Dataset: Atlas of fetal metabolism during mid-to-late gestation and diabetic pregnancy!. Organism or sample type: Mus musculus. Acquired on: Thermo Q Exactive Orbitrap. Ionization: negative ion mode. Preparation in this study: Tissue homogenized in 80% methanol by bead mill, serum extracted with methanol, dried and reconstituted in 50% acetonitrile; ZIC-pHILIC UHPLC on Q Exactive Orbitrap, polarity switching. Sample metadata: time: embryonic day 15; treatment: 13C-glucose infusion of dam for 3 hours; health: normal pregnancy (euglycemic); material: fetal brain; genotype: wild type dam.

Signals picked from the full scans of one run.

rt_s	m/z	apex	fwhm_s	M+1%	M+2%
355	180.129	4.9e4	19	-	-
355	317.111	4.4e4	16	-	-
355	312.119	4.1e4	19	-	-
355	135.022	4.1e4	28	-	-
355	180.038	3.8e4	22	-	-
355	139.006	3.8e4	38	-	-
355	180.059	3.7e4	16	-	-
355	180.091	3.4e4	22	-	-
355	334.101	3.1e4	12	-	-
355	201.076	2.9e4	157	-	-
355	339.093	2.8e4	16	-	-
355	276.054	2.8e4	19	-	-
355	166.109	2.6e4	271	-	-
355	362.968	2.3e4	31	-	-
355	406.901	2.2e4	19	-	-
355	208.934	2.2e4	15	-	-
355	179.034	2.0e4	28	-	-
355	308.012	1.9e4	19	-	-
355	138.986	1.3e4	25	-	-
359	236.004	1.4e5	31	-	-
359	354.082	1.1e5	25	-	-
359	405.103	8.6e4	19	-	-
359	182.996	8.5e4	53	-	-
359	242.040	7.8e4	25	-	-
359	229.047	7.2e4	22	-	-
359	399.095	7.2e4	16	-	-
359	413.135	6.5e4	25	-	-
359	361.139	6.0e4	16	-	-
359	235.953	5.5e4	28	-	-
359	114.043	5.3e4	19	-	-
359	594.208	4.7e4	19	-	-
359	218.021	4.6e4	22	-	-
359	118.068	4.5e4	25	-	-
359	114.038	3.9e4	22	-	-
359	253.031	3.8e4	37	-	-
359	277.086	3.8e4	28	-	-
359	194.905	3.7e4	31	-	-
359	163.039	3.6e4	22	-	-
359	371.109	3.6e4	22	-	-
359	132.065	3.3e4	31	-	-
359	215.092	3.1e4	60	-	-
359	115.052	3.1e4	22	-	-
359	220.082	3.1e4	28	-	-
359	134.988	3.0e4	38	-	-
359	217.118	2.8e4	25	-	-
359	255.034	2.8e4	19	-	-
359	216.087	2.7e4	40	-	-
359	223.072	2.7e4	16	-	-
359	402.092	2.6e4	15	-	-
359	335.042	2.5e4	13	-	-
359	114.061	2.5e4	19	-	-
359	232.093	2.4e4	34	-	-
359	166.065	2.3e4	122	-	-
359	377.155	2.2e4	25	-	-
359	213.077	2.1e4	125	-	-
359	112.039	2.0e4	22	-	-
359	343.063	1.9e4	25	-	-
359	244.118	1.8e4	50	-	-
359	135.038	1.7e4	25	-	-
359	310.129	1.5e4	31	-	-
359	86.023	1.4e4	25	-	-
362	334.991	2.4e5	19	14	-
362	372.093	2.1e5	22	13	-
362	239.003	1.8e5	19	-	-
362	308.994	1.6e5	22	-	-
362	132.029	1.3e5	34	-	-
362	316.980	1.3e5	19	-	-
362	159.076	1.1e5	25	-	-
362	135.070	7.8e4	31	-	-
362	114.059	7.6e4	28	-	-
362	167.012	7.5e4	22	-	-
362	135.011	7.5e4	31	-	-
362	135.034	7.4e4	28	-	-
362	135.023	7.0e4	34	-	-
362	114.022	6.0e4	22	-	-
362	282.084	5.6e4	28	-	-
362	369.098	5.5e4	19	-	-
362	135.044	5.4e4	44	-	-
362	333.994	5.3e4	19	-	-
362	135.033	4.8e4	31	-	-
362	238.006	4.7e4	19	-	-
362	333.011	4.4e4	16	-	-
362	279.052	4.2e4	28	-	-
362	152.533	3.6e4	22	-	-
362	315.984	3.4e4	16	-	-
362	124.006	2.7e4	31	-	-
362	461.976	2.7e4	12	-	-
362	135.048	2.6e4	25	-	-
362	135.035	2.4e4	25	-	-
362	105.054	2.2e4	138	-	-
362	332.134	2.2e4	13	-	-
362	186.113	2.0e4	115	-	-
362	324.056	2.0e4	16	-	-
365	295.083	2.2e5	19	20	-
365	211.038	9.8e4	28	-	-
365	252.065	8.1e4	25	-	-
365	326.072	5.7e4	28	-	-
365	294.087	5.6e4	15	-	-
365	273.028	5.3e4	19	-	-
365	338.003	4.0e4	15	-	-
365	378.103	2.9e4	22	-	-
365	144.065	2.9e4	90	-	-
365	356.119	2.7e4	22	-	-
365	290.087	2.5e4	43	-	-
365	156.077	2.2e4	18	-	-
365	94.976	1.8e4	50	-	-
365	200.002	1.4e4	47	-	-
368	341.171	2.2e5	22	18	-
368	164.037	2.1e5	18	-	-
368	309.046	1.1e5	28	-	-
368	363.153	7.0e4	15	-	-
368	141.065	6.8e4	22	-	-
368	134.986	6.6e4	28	-	-
368	135.045	6.4e4	31	-	-
368	159.040	6.1e4	22	-	-
368	356.065	5.1e4	15	-	-
368	175.071	4.4e4	25	-	-
368	160.060	4.0e4	28	-	-
368	331.070	3.8e4	25	-	-
368	330.066	3.0e4	22	-	-
368	135.008	2.8e4	28	-	-
368	253.086	2.1e4	19	-	-
368	210.079	1.6e4	28	-	-
371	182.955	1.3e5	128	-	-
371	245.113	1.3e5	25	-	-
371	339.191	6.1e4	19	-	-
371	362.102	6.0e4	22	-	-
371	184.952	4.1e4	69	-	-
371	361.124	3.8e4	41	-	-
371	287.035	2.3e4	15	-	-
371	174.076	1.9e4	53	-	-
371	158.126	1.7e4	28	-	-
371	80.010	1.6e4	25	-	-
371	166.060	1.5e4	25	-	-
374	103.002	1.6e5	28	-	-
374	355.051	6.6e4	22	-	-
374	347.057	5.9e4	19	-	-
374	120.065	4.1e4	22	-	-
374	502.275	3.2e4	15	-	-
374	238.050	3.1e4	28	-	-
374	290.061	2.8e4	19	-	-
374	193.034	2.4e4	15	-	-
374	162.039	2.2e4	41	-	-
374	134.960	1.5e4	12	-	-
374	479.077	1.5e4	12	-	-
377	133.013	2.5e5	25	-	-
377	158.117	2.2e5	25	8	-
377	365.119	1.7e5	16	-	-
377	99.044	1.5e5	25	-	-
377	73.028	1.5e5	25	-	-
377	141.015	1.1e5	22	-	-
377	347.109	1.1e5	12	-	-
377	262.129	9.6e4	19	-	-
377	160.096	8.4e4	22	-	-
377	185.006	7.5e4	22	-	-
377	327.158	6.8e4	22	-	-
377	203.103	6.1e4	25	-	-
377	178.107	4.7e4	22	-	-
377	325.040	4.6e4	28	-	-
377	383.202	4.6e4	16	-	-
377	195.074	4.5e4	19	-	-
377	154.017	4.2e4	19	-	-
377	225.037	4.0e4	16	-	-
377	204.087	4.0e4	22	-	-
377	206.102	3.3e4	19	-	-
377	381.223	3.2e4	16	-	-
377	201.123	3.1e4	13	-	-
377	161.056	2.8e4	22	-	-
377	304.101	2.7e4	16	-	-
377	334.198	2.7e4	13	-	-
377	224.998	2.7e4	16	-	-
377	209.065	2.5e4	12	-	-
377	160.024	2.0e4	100	-	-
377	236.077	1.9e4	16	-	-
377	157.060	1.5e4	13	-	-
380	174.039	1.7e5	38	-	-
380	437.069	7.1e4	19	-	-
380	197.021	4.0e4	22	-	-
380	191.055	3.6e4	41	-	-
380	173.081	3.3e4	31	-	-
380	345.103	3.1e4	19	-	-
380	403.027	3.0e4	16	-	-
380	315.092	2.5e4	13	-	-
380	178.071	2.5e4	19	-	-
380	284.125	1.9e4	22	-	-
380	352.124	1.7e4	16	-	-
380	332.124	1.3e4	13	-	-
384	303.057	1.4e5	19	-	-
384	335.049	1.1e5	19	-	-
384	90.970	5.3e4	143	-	-
384	323.078	4.3e4	16	-	-
384	267.024	4.2e4	16	-	-
384	406.147	3.0e4	13	-	-
387	307.066	1.6e5	26	-	-
387	359.047	1.5e5	22	-	-
387	140.918	9.7e4	19	-	-
387	142.916	9.1e4	22	-	-
387	252.935	9.0e4	26	-	-
387	182.974	8.5e4	232	-	-
387	377.058	5.7e4	26	-	-
